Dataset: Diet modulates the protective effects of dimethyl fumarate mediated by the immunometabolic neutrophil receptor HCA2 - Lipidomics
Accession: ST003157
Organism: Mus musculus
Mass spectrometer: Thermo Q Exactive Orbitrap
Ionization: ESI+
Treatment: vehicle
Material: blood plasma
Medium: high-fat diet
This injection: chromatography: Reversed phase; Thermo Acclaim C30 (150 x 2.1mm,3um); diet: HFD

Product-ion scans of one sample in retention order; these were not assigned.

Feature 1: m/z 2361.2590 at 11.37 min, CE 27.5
168.4464:0.025, 184.0739:1.000, 185.0775:0.059, 198.0898:0.037, 250.6972:0.031, 269.2430:0.031, 311.8061:0.038, 329.8532:0.030, 351.7102:0.034, 625.5170:0.207, 626.5230:0.082, 749.5129:0.167, 750.5223:0.055, 786.6041:0.104, 808.5919:0.159, 809.5915:0.092, 1096.8585:0.060, 1559.0721:0.052, 1701.3813:0.049, 2291.3147:0.059

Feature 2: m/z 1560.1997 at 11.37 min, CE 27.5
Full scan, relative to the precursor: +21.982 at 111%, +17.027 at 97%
108.2081:0.027, 124.9995:0.038, 184.0739:1.000, 191.3341:0.045, 266.1136:0.057, 313.4218:0.059, 379.8535:0.053, 401.2329:0.054, 1174.4347:0.070

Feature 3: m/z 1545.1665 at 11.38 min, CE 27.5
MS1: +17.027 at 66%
113.9931:0.040, 131.6726:0.038, 138.5917:0.042, 169.9092:0.047, 171.1458:0.045, 184.0739:1.000, 185.0764:0.068, 210.4536:0.064, 258.7047:0.052, 536.9575:0.074, 690.1272:0.092, 738.5915:0.071, 812.2855:0.073, 981.4484:0.096

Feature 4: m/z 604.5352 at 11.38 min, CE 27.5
67.0545:0.398, 85.1014:0.506, 91.9539:1.000, 95.0859:0.649, 303.7228:0.600, 426.4890:0.595, 457.9026:0.527, 461.3759:0.566, 474.9139:0.517, 604.5416:0.568

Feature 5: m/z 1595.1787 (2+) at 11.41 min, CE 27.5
465.2365:0.035, 466.2419:0.011, 506.3629:0.012, 524.3126:0.012, 603.5363:0.223, 604.5402:0.114, 625.5184:0.941, 626.4129:0.011, 626.5217:0.536, 749.5116:0.731, 750.5146:0.447, 751.5206:0.014, 800.6173:0.021, 801.6203:0.016, 808.4236:0.011, 808.5846:1.000, 809.5882:0.697, 810.5978:0.029, 1595.1837:0.041

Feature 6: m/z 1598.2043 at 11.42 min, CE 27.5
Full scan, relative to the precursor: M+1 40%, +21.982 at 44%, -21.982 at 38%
124.9997:0.025, 146.9822:0.159, 184.0739:1.000, 185.0772:0.091, 186.0774:0.014, 198.0893:0.016, 603.5359:0.070, 604.5419:0.020, 625.5180:0.193, 626.5197:0.094, 627.5261:0.048, 628.5306:0.015, 649.5151:0.016, 749.5123:0.089, 750.5165:0.057, 751.5223:0.015, 752.5151:0.019, 808.5828:0.089, 809.5963:0.039, 810.6004:0.028, 811.5931:0.013, 812.5081:0.017

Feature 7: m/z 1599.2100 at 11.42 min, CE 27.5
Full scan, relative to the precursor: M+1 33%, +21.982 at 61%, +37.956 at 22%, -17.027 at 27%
124.9997:0.031, 146.9823:0.169, 184.0738:1.000, 185.0772:0.127, 186.0780:0.035, 308.7184:0.018, 502.3312:0.034, 507.1557:0.021, 507.2359:0.023, 507.3596:0.021, 603.5410:0.053, 604.5447:0.021, 625.5202:0.172, 626.5232:0.119, 627.5293:0.033, 749.5045:0.076, 750.5157:0.082, 808.4459:0.026, 808.5709:0.077, 809.5928:0.060, 811.6076:0.036, 812.5208:0.028

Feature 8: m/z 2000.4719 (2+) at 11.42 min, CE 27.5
507.4047:0.086, 603.5381:0.151, 604.5432:0.062, 625.5175:0.720, 625.6180:0.051, 626.5225:0.279, 649.5220:0.141, 650.5204:0.053, 749.5115:0.687, 750.5145:0.227, 773.5140:0.131, 808.5853:1.000, 809.5914:0.453, 810.5908:0.082, 832.5855:0.171, 833.5922:0.086, 1832.5195:0.060

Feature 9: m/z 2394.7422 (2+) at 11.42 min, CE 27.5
370.8229:0.134, 378.9315:0.134, 625.5207:0.653, 626.5250:0.354, 649.5247:0.188, 749.5125:0.604, 750.5127:0.284, 773.5096:0.180, 808.5854:1.000, 809.5896:0.335, 833.5992:0.177, 882.4022:0.143, 903.8001:0.161, 968.8179:0.165, 1086.8613:0.167, 1995.8832:0.190, 2828.0613:0.196, 3994.4724:0.191, 4565.3462:0.205

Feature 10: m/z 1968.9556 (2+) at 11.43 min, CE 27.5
271.6157:0.123, 282.7016:0.116, 287.4543:0.107, 372.6912:0.157, 434.2863:0.143, 470.4971:0.143, 573.1479:0.158, 574.1555:0.149, 603.5412:0.161, 625.5172:0.566, 626.5357:0.173, 721.6178:0.172, 749.5142:0.525, 750.5228:0.177, 786.6079:0.252, 808.5816:1.000, 809.5903:0.529, 810.5978:0.238, 1320.8837:0.199, 1884.0980:0.216, 2569.2617:0.182

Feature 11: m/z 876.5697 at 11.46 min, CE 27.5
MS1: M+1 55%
67.0545:0.011, 67.0592:0.014, 71.0732:0.023, 71.0858:0.015, 81.0702:0.032, 83.0860:0.013, 86.0967:0.347, 91.9472:0.016, 91.9535:0.075, 95.0859:0.031, 109.1017:0.015, 123.1177:0.012, 146.9822:1.000, 164.9930:0.014, 188.0091:0.024, 465.2396:0.041, 469.2719:0.014, 603.5367:0.254, 625.5182:0.818, 625.6061:0.012, 749.5116:0.335, 808.5848:0.259

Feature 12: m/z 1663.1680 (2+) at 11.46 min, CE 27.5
231.4091:0.031, 258.0786:0.029, 277.2271:0.033, 603.5366:0.120, 604.5388:0.056, 625.5198:0.727, 626.5224:0.293, 749.5128:0.746, 750.5176:0.316, 808.5851:1.000, 808.7393:0.061, 809.5886:0.599, 903.1317:0.048, 938.0888:0.045, 1595.1776:0.084

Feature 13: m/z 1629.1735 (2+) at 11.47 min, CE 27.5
227.1476:0.038, 247.6942:0.034, 328.0137:0.044, 445.7117:0.049, 603.5407:0.113, 604.5378:0.077, 625.5192:0.732, 626.5207:0.301, 634.0061:0.068, 649.5201:0.069, 652.8782:0.054, 749.5123:0.649, 750.5147:0.229, 808.5856:1.000, 809.5897:0.405, 1594.1656:0.066

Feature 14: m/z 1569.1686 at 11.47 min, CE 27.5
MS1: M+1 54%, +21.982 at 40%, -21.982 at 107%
108.6135:0.105, 120.3863:0.104, 123.0692:0.108, 126.9941:0.110, 130.9888:0.118, 146.9822:0.880, 184.0737:1.000, 185.5981:0.149, 296.2712:0.178, 297.9896:0.172, 309.7963:0.191, 348.6101:0.189, 431.3512:0.197, 462.6211:0.202, 599.5099:0.305, 625.5204:0.632, 626.5198:0.390, 653.3500:0.208, 749.5134:0.240, 750.5234:0.283, 808.5801:0.314

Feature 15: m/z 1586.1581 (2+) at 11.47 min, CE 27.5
233.8485:0.164, 241.4835:0.157, 261.2141:0.142, 265.0205:0.165, 284.0656:0.191, 502.9608:0.242, 507.3149:0.408, 603.5373:0.340, 625.5142:0.972, 626.5214:0.565, 681.2348:0.217, 697.0676:0.249, 749.5130:0.676, 750.5149:0.375, 808.5861:1.000, 809.5875:0.529, 1006.8552:0.258, 1303.5242:0.234, 1975.6823:0.264

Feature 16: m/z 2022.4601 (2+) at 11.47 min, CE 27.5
458.8961:0.082, 603.5359:0.177, 625.5179:0.667, 626.5245:0.197, 649.5140:0.130, 694.9883:0.094, 749.5140:0.570, 750.5145:0.247, 808.5853:1.000, 809.5933:0.483, 810.6023:0.093, 3462.7188:0.137, 4029.9792:0.121

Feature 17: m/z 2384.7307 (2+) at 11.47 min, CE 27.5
521.2334:0.164, 625.5117:0.863, 626.5244:0.263, 627.5264:0.178, 749.5024:0.764, 750.5096:0.232, 808.5905:1.000, 809.5914:0.436, 821.5272:0.176, 3484.2825:0.243, 3856.4685:0.326

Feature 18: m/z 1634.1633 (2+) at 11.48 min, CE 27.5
257.2001:0.336, 302.9493:0.370, 364.7577:0.372, 440.5115:0.335, 454.7582:0.356, 481.2032:0.411, 625.5219:1.000, 626.5230:0.841, 808.5826:0.994, 809.5931:0.537

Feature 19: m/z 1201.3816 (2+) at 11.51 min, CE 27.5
198.0897:0.032, 208.0653:0.012, 289.7809:0.012, 301.3554:0.015, 334.4513:0.012, 380.7162:0.016, 400.5494:0.015, 418.7508:0.014, 465.2389:0.040, 469.2782:0.014, 529.6473:0.019, 603.5369:0.212, 604.5434:0.064, 625.5188:1.000, 626.5225:0.294, 626.6144:0.021, 627.5376:0.021, 749.5117:0.630, 750.5138:0.187, 808.5850:0.758, 809.5892:0.299, 2083.6287:0.022

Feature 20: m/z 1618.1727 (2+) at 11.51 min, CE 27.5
225.4256:0.031, 246.4796:0.037, 324.6586:0.037, 603.5375:0.158, 625.5203:0.953, 626.5187:0.081, 627.5326:0.083, 649.5194:0.568, 749.5132:0.700, 750.5172:0.086, 773.5129:0.357, 808.5853:1.000, 809.5906:0.156, 832.5827:0.453, 2436.1062:0.064

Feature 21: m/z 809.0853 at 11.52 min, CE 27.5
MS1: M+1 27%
57.0704:0.028, 71.0733:0.017, 71.0859:0.022, 81.0702:0.028, 86.0967:0.320, 91.9524:0.067, 95.0859:0.030, 97.1013:0.013, 109.1017:0.024, 146.9823:1.000, 184.0740:0.092, 465.2374:0.043, 533.4260:0.013, 603.5364:0.173, 604.5356:0.032, 625.4189:0.022, 625.5184:0.431, 626.5218:0.102, 689.3702:0.013, 728.5291:0.015, 749.5119:0.093, 750.5164:0.017

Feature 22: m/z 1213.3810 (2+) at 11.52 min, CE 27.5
275.5044:0.079, 603.5391:0.228, 604.5469:0.108, 625.5212:1.000, 626.5182:0.402, 630.3900:0.094, 649.5208:0.578, 650.5228:0.222, 709.4771:0.084, 749.5107:0.664, 750.5159:0.209, 773.5166:0.316, 808.5844:0.901, 809.5838:0.400, 832.5770:0.402, 1841.5106:0.115

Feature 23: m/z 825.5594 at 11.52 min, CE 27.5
86.0967:0.062, 91.9539:0.011, 125.0002:0.011, 162.9563:0.059, 184.0740:1.000, 185.0776:0.113, 186.0786:0.010

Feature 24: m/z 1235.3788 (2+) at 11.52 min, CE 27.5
198.0889:0.041, 203.5605:0.037, 224.3639:0.036, 226.3571:0.037, 344.1091:0.045, 348.3055:0.039, 603.5388:0.195, 625.5186:0.931, 626.5232:0.283, 749.5111:0.638, 750.5156:0.175, 808.5857:1.000, 808.7346:0.071, 809.5869:0.279, 911.2147:0.056, 1448.2931:0.062

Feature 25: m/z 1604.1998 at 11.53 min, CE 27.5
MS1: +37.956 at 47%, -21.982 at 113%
112.5008:0.147, 146.9823:1.000, 184.0742:0.584, 211.2712:0.169, 332.6685:0.222, 396.6840:0.208, 414.1751:0.242, 538.1417:0.234, 613.5616:0.299, 625.5226:0.848, 635.5432:0.308, 686.7815:0.259, 749.5098:0.396, 759.5381:0.695, 808.5883:0.482, 818.6150:0.440

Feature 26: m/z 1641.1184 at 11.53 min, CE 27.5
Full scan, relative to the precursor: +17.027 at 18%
135.4637:0.173, 146.9821:0.913, 198.1736:0.139, 219.0010:0.135, 392.7927:0.201, 469.5721:0.195, 539.9058:0.193, 603.5415:0.208, 625.5199:1.000, 626.5255:0.578, 628.8734:0.197, 749.5135:0.792, 750.5139:0.353, 808.5864:0.445, 809.5795:0.222

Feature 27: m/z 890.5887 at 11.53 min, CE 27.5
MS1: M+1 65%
86.0967:0.471, 91.9526:0.396, 104.1259:0.088, 125.8811:0.099, 146.9821:0.991, 183.1030:0.112, 184.0738:0.108, 200.1323:0.098, 419.9339:0.138, 603.5337:0.385, 625.5176:1.000, 649.5145:0.129, 749.5035:0.333, 808.5797:0.377, 887.4135:0.148

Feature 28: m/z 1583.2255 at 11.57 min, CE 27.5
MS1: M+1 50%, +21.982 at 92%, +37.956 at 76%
128.5767:0.019, 140.4908:0.018, 146.9821:0.077, 171.6073:0.023, 184.0739:1.000, 185.0770:0.058, 217.9775:0.028, 423.9992:0.035, 475.5021:0.034, 603.5398:0.043, 619.6799:0.038, 625.5242:0.086, 626.5250:0.067, 765.6675:0.043, 1103.4089:0.034, 1293.7147:0.036

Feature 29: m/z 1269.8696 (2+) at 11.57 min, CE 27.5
176.6415:0.107, 198.0719:0.124, 201.4308:0.124, 253.0224:0.127, 272.0854:0.135, 274.5816:0.137, 287.5847:0.134, 292.3923:0.155, 625.5195:0.803, 626.5231:0.291, 749.5163:0.537, 750.5260:0.201, 751.3655:0.174, 808.5888:1.000, 1555.4561:0.200, 2198.6091:0.189

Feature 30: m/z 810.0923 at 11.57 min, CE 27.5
60.0812:0.011, 86.0967:0.125, 95.0859:0.013, 125.0003:0.013, 146.9822:0.265, 147.9856:0.014, 184.0740:1.000, 604.5396:0.040, 625.5197:0.016, 626.5217:0.109, 627.5245:0.018, 750.5153:0.020

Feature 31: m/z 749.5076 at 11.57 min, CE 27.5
60.0811:0.013, 86.0965:0.039, 91.9525:0.029, 146.9822:0.028, 184.0740:1.000, 185.0776:0.143, 625.5219:0.011

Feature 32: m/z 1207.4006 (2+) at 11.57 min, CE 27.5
178.7480:0.190, 183.3924:0.172, 204.3973:0.160, 216.1783:0.181, 510.1363:0.232, 625.5172:1.000, 626.5269:0.457, 635.5390:0.338, 749.5157:0.577, 750.5172:0.515, 759.5320:0.576, 808.5875:0.742, 809.5834:0.604, 818.6040:0.363, 1149.3666:0.302, 1288.3344:0.328, 1624.2722:0.298

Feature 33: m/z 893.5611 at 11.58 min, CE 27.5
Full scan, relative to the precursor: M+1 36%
76.0449:0.101, 86.0966:0.515, 91.9530:0.538, 119.9383:0.127, 146.9824:1.000, 176.8733:0.109, 236.9310:0.131, 309.2794:0.148, 603.5336:0.242, 625.5191:0.915, 710.5785:0.353, 749.5044:0.399, 808.5749:0.459

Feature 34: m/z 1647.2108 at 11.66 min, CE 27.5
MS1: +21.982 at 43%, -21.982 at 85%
125.0000:0.036, 146.9823:0.132, 184.0739:1.000, 185.0771:0.050, 198.0888:0.033, 625.5244:0.029, 626.5257:0.048, 627.5296:0.027, 629.5561:0.020, 651.5383:0.064, 652.5447:0.025, 675.5327:0.146, 676.5397:0.091, 677.5449:0.040, 775.5164:0.022, 799.5293:0.046, 800.5344:0.053, 809.5935:0.026, 810.6030:0.035, 835.6002:0.028, 859.6185:0.024, 1293.1783:0.020

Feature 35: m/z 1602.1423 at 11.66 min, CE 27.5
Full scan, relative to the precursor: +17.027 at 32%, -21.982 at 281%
146.9822:0.160, 153.5094:0.016, 184.0739:0.192, 185.0766:0.020, 310.6680:0.019, 354.7707:0.020, 378.9408:0.024, 483.9578:0.022, 515.2554:0.035, 545.4285:0.027, 651.5488:0.032, 652.5443:0.035, 653.5544:0.082, 675.5345:1.000, 676.5361:0.024, 699.1870:0.025, 799.5262:0.322, 858.5990:0.185, 1395.7123:0.032

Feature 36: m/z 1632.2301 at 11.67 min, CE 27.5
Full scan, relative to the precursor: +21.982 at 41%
121.8607:0.012, 125.0000:0.023, 146.9817:0.077, 162.0542:0.015, 168.7958:0.014, 184.0739:1.000, 198.0902:0.025, 261.2374:0.019, 323.2540:0.016, 377.1330:0.023, 609.5516:0.023, 613.5184:0.050, 625.5264:0.031, 675.5353:0.130, 799.5325:0.074, 858.6064:0.047, 1047.2672:0.024, 1145.8566:0.026

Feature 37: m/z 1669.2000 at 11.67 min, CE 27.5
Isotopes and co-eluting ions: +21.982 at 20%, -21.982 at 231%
146.9820:0.304, 158.5696:0.037, 171.9471:0.040, 172.3498:0.045, 184.0734:0.056, 196.2342:0.040, 341.5122:0.053, 355.9917:0.048, 425.2029:0.059, 605.2471:0.067, 625.5209:0.124, 649.5209:0.198, 650.5174:0.084, 652.0093:0.068, 653.5544:0.092, 675.5330:1.000, 676.5385:0.257, 749.5146:0.071, 799.5359:0.326, 858.6045:0.208, 1108.8552:0.065

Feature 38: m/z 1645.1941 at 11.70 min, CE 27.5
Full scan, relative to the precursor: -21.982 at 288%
146.9822:0.726, 184.0740:0.304, 198.0895:0.124, 384.1334:0.056, 423.2488:0.054, 520.3417:0.061, 603.5376:0.203, 625.5176:0.612, 626.5209:0.284, 651.5350:0.111, 653.5526:0.120, 675.5349:1.000, 676.5413:0.560, 749.5117:0.322, 750.5128:0.227, 799.5259:0.484, 800.5305:0.243, 808.5942:0.276, 809.5915:0.139, 858.6030:0.222, 859.6133:0.136, 1343.8245:0.077

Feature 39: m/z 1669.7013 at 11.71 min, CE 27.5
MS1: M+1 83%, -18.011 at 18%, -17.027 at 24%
146.9825:0.400, 184.0743:0.077, 198.0902:0.068, 267.1222:0.045, 395.0574:0.042, 458.4884:0.049, 625.5225:0.149, 649.5222:0.169, 650.5266:0.099, 651.5379:0.170, 653.5522:0.139, 675.5353:1.000, 676.5389:0.236, 687.1596:0.043, 749.5167:0.069, 775.5341:0.071, 799.5257:0.436, 834.6081:0.060, 858.6027:0.247, 859.6038:0.109, 1402.8308:0.055, 1473.1536:0.053

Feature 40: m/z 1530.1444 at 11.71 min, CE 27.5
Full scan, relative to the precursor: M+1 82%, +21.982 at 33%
140.5916:0.026, 176.5298:0.024, 184.0740:1.000, 212.0013:0.026, 229.0298:0.026, 238.7901:0.027, 398.4184:0.032, 515.3468:0.030, 786.5991:0.042, 995.1310:0.031, 1477.8622:0.037

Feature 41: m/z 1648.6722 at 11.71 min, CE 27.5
125.0002:0.033, 146.9825:0.012, 184.0740:1.000, 185.0774:0.011, 198.0896:0.017, 675.5349:0.024, 812.6207:0.023, 836.6198:0.025

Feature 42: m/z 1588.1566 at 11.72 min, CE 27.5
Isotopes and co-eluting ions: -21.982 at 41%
115.5097:0.018, 120.3166:0.017, 124.4573:0.017, 125.0001:0.034, 129.9957:0.019, 130.9189:0.023, 131.4280:0.017, 146.9828:0.027, 158.4674:0.022, 184.0738:1.000, 185.0765:0.025, 313.6982:0.028, 376.8909:0.029, 427.0502:0.032, 525.8849:0.033, 595.6458:0.034, 712.1926:0.033, 940.7947:0.037, 1277.0089:0.036, 1328.4664:0.045

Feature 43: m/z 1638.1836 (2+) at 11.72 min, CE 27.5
227.0077:0.154, 281.8377:0.180, 598.2350:0.225, 675.5432:0.913, 676.5397:0.684, 742.6993:0.234, 799.5309:1.000, 800.5331:0.401, 836.6191:0.499, 837.6287:0.307, 858.6030:0.769, 859.6043:0.539, 860.5990:0.297, 861.5999:0.236

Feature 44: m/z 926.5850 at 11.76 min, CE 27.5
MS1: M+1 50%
71.0862:0.012, 75.0546:0.022, 75.0594:0.053, 86.0967:0.268, 89.0604:0.014, 91.9479:0.044, 91.9544:0.061, 109.1015:0.014, 133.1021:0.016, 146.9823:0.372, 244.1600:0.014, 256.0066:0.014, 469.2710:0.013, 515.2539:0.032, 653.5519:0.129, 675.5345:1.000, 799.5284:0.332, 858.6034:0.168

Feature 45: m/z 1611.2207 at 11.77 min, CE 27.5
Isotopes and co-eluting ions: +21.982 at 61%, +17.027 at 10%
120.0738:0.013, 125.0002:0.032, 146.9822:0.057, 153.4514:0.015, 184.0740:1.000, 185.0778:0.040, 190.1126:0.018, 247.5503:0.018, 308.0676:0.023, 555.8536:0.027, 651.5381:0.059, 652.5331:0.039, 675.5419:0.041, 849.6983:0.026

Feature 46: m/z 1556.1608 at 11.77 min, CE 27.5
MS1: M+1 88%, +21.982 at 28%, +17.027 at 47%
125.0003:0.029, 131.1298:0.014, 184.0740:1.000, 305.4790:0.023, 487.6957:0.024, 1397.5696:0.029, 1414.8741:0.028

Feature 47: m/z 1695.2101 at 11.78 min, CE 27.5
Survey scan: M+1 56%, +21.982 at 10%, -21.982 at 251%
146.9822:0.197, 198.0896:0.047, 515.2554:0.029, 651.5441:0.013, 653.5526:0.107, 654.5586:0.049, 675.4086:0.011, 675.4382:0.010, 675.5341:1.000, 676.5377:0.465, 677.5432:0.012, 799.5267:0.340, 800.5312:0.195, 834.6096:0.010, 858.6021:0.181, 859.6055:0.117

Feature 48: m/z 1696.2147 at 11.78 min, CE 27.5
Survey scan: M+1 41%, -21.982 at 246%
146.9823:0.365, 198.0896:0.048, 515.2567:0.037, 651.5320:0.025, 653.5517:0.105, 654.5588:0.116, 655.5599:0.047, 675.5348:0.999, 676.5385:1.000, 677.5423:0.340, 799.5256:0.337, 800.5300:0.419, 801.5389:0.129, 858.6003:0.174, 859.6013:0.244, 860.6045:0.120, 1158.9073:0.030, 1168.0364:0.025, 1227.2759:0.030, 1459.9392:0.025, 1559.5425:0.031, 1649.5785:0.027

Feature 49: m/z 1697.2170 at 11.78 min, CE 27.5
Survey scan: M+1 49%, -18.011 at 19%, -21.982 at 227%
146.9823:0.368, 198.0890:0.088, 342.8277:0.042, 437.4563:0.041, 570.0945:0.042, 572.0082:0.044, 651.5363:0.073, 653.5526:0.108, 654.5574:0.102, 675.5341:0.700, 676.5389:1.000, 677.5421:0.640, 678.5498:0.111, 765.8688:0.045, 799.5253:0.265, 800.5278:0.387, 801.5331:0.271, 858.6076:0.150, 859.6093:0.171, 860.6135:0.110, 1016.8127:0.063, 1191.2515:0.051

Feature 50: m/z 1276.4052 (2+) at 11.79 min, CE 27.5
180.9105:0.010, 198.0901:0.021, 210.3598:0.013, 506.3599:0.021, 605.8428:0.016, 653.5485:0.096, 654.5595:0.036, 658.9008:0.019, 675.5343:1.000, 676.5390:0.252, 799.5256:0.483, 800.5318:0.132, 858.6004:0.388, 859.6029:0.127, 1725.0590:0.020, 1773.9694:0.023

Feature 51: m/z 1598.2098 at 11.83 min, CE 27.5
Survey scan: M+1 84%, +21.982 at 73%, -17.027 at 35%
125.0002:0.038, 163.3633:0.011, 184.0740:1.000, 185.0777:0.012, 198.0906:0.014, 251.9761:0.013, 397.9904:0.016, 536.4155:0.016, 542.2326:0.015, 786.6153:0.029, 812.6185:0.038, 1260.7858:0.023, 1300.9910:0.020

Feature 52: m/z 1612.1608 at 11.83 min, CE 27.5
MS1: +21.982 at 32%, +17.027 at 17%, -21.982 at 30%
125.0002:0.031, 146.9815:0.044, 184.0739:1.000, 185.0769:0.016, 227.6404:0.012, 366.9608:0.013, 373.2596:0.017, 413.7253:0.013, 548.9575:0.014, 651.5302:0.023, 652.5331:0.025, 836.6179:0.057

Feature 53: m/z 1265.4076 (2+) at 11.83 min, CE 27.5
198.0896:0.049, 629.5551:0.062, 630.5550:0.040, 651.5342:0.325, 652.5369:0.190, 653.5509:0.121, 654.5572:0.070, 675.5345:1.000, 675.6507:0.049, 676.5370:0.540, 677.5390:0.109, 775.5258:0.163, 776.5305:0.122, 799.5265:0.446, 800.5322:0.263, 801.5349:0.082, 834.6030:0.169, 835.6102:0.152, 836.6075:0.053, 858.6008:0.422, 859.6073:0.241, 860.6091:0.035

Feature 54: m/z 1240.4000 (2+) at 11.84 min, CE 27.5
625.5193:0.334, 626.5215:0.352, 629.5519:0.161, 651.5351:1.000, 652.5408:0.358, 653.5480:0.146, 675.5330:0.737, 676.5347:0.510, 749.5128:0.184, 750.5162:0.139, 775.5300:0.659, 776.5370:0.197, 799.5321:0.439, 800.5405:0.298, 808.5890:0.314, 809.5941:0.204, 834.6049:0.780, 835.6131:0.276, 858.6030:0.193, 859.6057:0.188, 1902.7313:0.162, 2205.3289:0.149

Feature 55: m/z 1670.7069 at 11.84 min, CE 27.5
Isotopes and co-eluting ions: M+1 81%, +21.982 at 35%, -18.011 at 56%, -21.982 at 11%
146.9822:0.454, 184.0739:0.033, 198.0895:0.094, 469.2725:0.034, 506.7877:0.022, 515.2540:0.031, 625.5189:0.023, 629.5518:0.129, 651.5340:0.676, 652.5406:0.045, 653.5518:0.128, 654.5605:0.022, 675.5339:1.000, 676.5394:0.140, 677.5362:0.023, 775.5265:0.350, 776.5494:0.020, 799.5256:0.356, 800.5316:0.042, 834.6025:0.264, 858.6003:0.248, 859.6034:0.025

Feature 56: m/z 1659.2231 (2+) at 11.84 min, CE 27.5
639.5372:0.195, 651.5342:0.641, 652.5413:0.215, 653.5453:0.146, 675.5358:1.000, 676.5397:0.426, 727.0535:0.146, 775.5295:0.403, 776.5312:0.162, 799.5304:0.755, 800.5317:0.339, 808.5786:0.212, 834.5991:0.670, 835.6061:0.338, 836.6133:0.218, 858.5994:0.647, 859.6038:0.382, 860.6116:0.163, 960.3157:0.134, 1051.6537:0.134, 1777.1746:0.145, 1946.3682:0.159

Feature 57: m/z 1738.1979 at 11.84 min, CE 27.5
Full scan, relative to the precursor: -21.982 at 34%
146.9822:0.454, 198.0898:0.116, 285.4890:0.084, 299.3628:0.081, 358.6314:0.086, 502.9896:0.092, 629.5554:0.112, 651.5342:0.474, 652.5371:0.232, 653.5520:0.157, 662.7979:0.095, 675.5359:1.000, 676.5340:0.372, 775.5318:0.302, 799.5304:0.378, 800.5342:0.235, 834.6031:0.248, 835.6113:0.148, 858.6051:0.258, 859.6085:0.165, 944.9483:0.093, 957.4061:0.103

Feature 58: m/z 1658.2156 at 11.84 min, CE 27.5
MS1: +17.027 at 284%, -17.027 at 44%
146.9822:0.583, 153.5643:0.071, 160.0750:0.073, 184.0739:1.000, 198.0902:0.087, 262.8674:0.072, 275.0943:0.096, 276.7915:0.080, 306.6716:0.105, 310.5783:0.082, 625.5165:0.109, 629.5607:0.112, 651.5346:0.387, 652.5384:0.167, 653.5619:0.130, 675.5322:0.924, 676.5428:0.461, 677.5385:0.135, 799.5286:0.409, 834.6011:0.268, 858.6083:0.213, 859.6191:0.141

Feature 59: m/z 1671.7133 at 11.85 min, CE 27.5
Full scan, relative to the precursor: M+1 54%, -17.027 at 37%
146.9822:0.676, 184.0740:0.848, 198.0892:0.105, 629.5548:0.120, 630.5568:0.121, 651.5347:0.704, 652.5378:0.544, 653.5526:0.135, 654.5573:0.087, 675.5341:1.000, 676.5377:0.709, 677.5424:0.054, 775.5272:0.279, 776.5282:0.230, 799.5261:0.389, 800.5306:0.305, 801.5389:0.053, 834.6015:0.203, 835.6036:0.180, 836.6239:0.046, 858.6001:0.208, 859.6058:0.150

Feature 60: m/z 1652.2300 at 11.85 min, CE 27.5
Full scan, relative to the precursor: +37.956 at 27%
124.3162:0.028, 135.8606:0.028, 146.9818:0.189, 150.8666:0.028, 184.0739:1.000, 185.0767:0.127, 186.0781:0.047, 198.0890:0.062, 234.6978:0.039, 507.0164:0.043, 651.5334:0.198, 652.5363:0.063, 653.5511:0.067, 675.5362:0.378, 676.5381:0.103, 689.1867:0.047, 775.5291:0.063, 799.5344:0.089, 800.5120:0.053, 833.7686:0.051, 849.7394:0.054, 858.5977:0.087

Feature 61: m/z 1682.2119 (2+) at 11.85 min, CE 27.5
415.2258:0.100, 469.2359:0.109, 502.1143:0.092, 635.0999:0.113, 651.5346:0.189, 652.5381:0.167, 653.5590:0.112, 675.5341:1.000, 676.5356:0.129, 692.6795:0.109, 775.5260:0.245, 776.8019:0.114, 799.5298:0.557, 800.5289:0.161, 834.6034:0.240, 858.5958:0.544, 859.6180:0.138, 1224.3132:0.148, 1344.5646:0.116, 1746.9407:0.108, 1774.8370:0.117, 1915.8280:0.143

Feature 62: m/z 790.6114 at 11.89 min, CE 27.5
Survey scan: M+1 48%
60.0813:0.011, 86.0966:0.034, 91.9503:0.023, 125.0003:0.011, 184.0740:1.000, 185.0771:0.024, 186.0784:0.017

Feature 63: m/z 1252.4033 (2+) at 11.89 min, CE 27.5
175.3633:0.052, 182.8267:0.059, 184.0729:0.058, 198.0888:0.074, 242.9604:0.071, 269.2398:0.066, 582.9565:0.092, 629.5557:0.123, 651.5363:1.000, 652.5397:0.184, 653.5477:0.142, 675.5345:0.913, 676.5408:0.532, 775.5255:0.643, 776.5401:0.149, 799.5278:0.487, 800.5364:0.207, 834.6020:0.706, 835.6030:0.096, 858.5983:0.438, 859.5994:0.134, 1021.5305:0.085
